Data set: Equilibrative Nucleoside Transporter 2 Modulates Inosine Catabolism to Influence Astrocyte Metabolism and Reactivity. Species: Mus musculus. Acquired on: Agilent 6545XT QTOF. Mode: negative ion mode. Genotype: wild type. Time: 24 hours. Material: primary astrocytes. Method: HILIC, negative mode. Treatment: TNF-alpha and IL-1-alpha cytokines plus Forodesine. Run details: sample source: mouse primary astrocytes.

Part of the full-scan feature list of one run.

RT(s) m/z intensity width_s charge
723 550.8 2.8e2 4 -
723 155.9 2.5e2 5 -
725 544.8 3.3e2 13 -
726 347.1 3.5e2 8 -
727 471.2 2.8e2 6 -
727 99.0 2.4e2 4 -
728 622.8 2.6e2 4 -
729 451.9 3.4e2 4 -
732 174.0 2.9e2 5 -
737 489.1 2.9e2 4 -
737 468.7 3.6e2 5 -
737 78.9 3.0e2 23 -
739 467.3 3.5e2 2 -
740 608.1 3.2e2 11 -
741 477.4 3.3e2 5 -
744 544.4 3.1e2 10 -
744 451.7 3.0e2 4 -
747 463.4 2.7e2 4 -
753 283.3 2.6e2 6 -
753 489.7 2.9e2 6 -
755 372.1 2.8e2 15 -
757 608.1 3.2e2 6 -
761 467.0 2.9e2 5 -
762 544.4 2.9e2 2 -
762 303.5 2.7e2 4 -
768 372.1 2.7e2 2 -
769 462.5 3.3e2 6 -
772 78.9 3.5e2 6 -
776 463.0 3.2e2 6 -
783 463.1 2.8e2 5 -
786 69.0 2.9e2 3 -
794 69.0 2.8e2 6 -
796 283.3 3.0e2 13 -
802 477.7 3.2e2 19 -
809 416.1 3.1e2 4 -
811 283.3 3.0e2 5 -
813 157.0 3.2e2 3 -
813 69.0 3.2e2 9 -
814 80.9 3.3e2 4 -
814 483.7 2.9e2 5 -
816 416.1 2.9e2 6 -
817 189.0 3.6e2 2 -
818 78.9 2.6e2 2 -
821 157.0 2.5e2 4 -
830 136.9 3.5e2 9 -
840 283.3 2.8e2 7 -
848 69.0 3.5e2 5 -
850 83.0 3.4e2 14 -
867 121.0 2.6e2 5 -
871 83.0 3.2e2 6 -
871 283.3 3.0e2 25 -
883 283.3 2.5e2 3 -
894 73.0 3.5e2 12 -
898 283.3 3.0e2 9 -
901 69.0 3.4e2 9 -
906 121.0 3.5e2 6 -
913 69.0 3.4e2 7 -
914 113.0 2.5e2 2 -
925 173.0 3.0e2 7 -
931 234.0 2.7e2 4 -
934 283.3 2.9e2 11 -
943 234.0 3.5e2 13 -
943 73.0 3.4e2 7 -
946 69.0 3.4e2 5 -
949 117.0 2.8e2 4 -
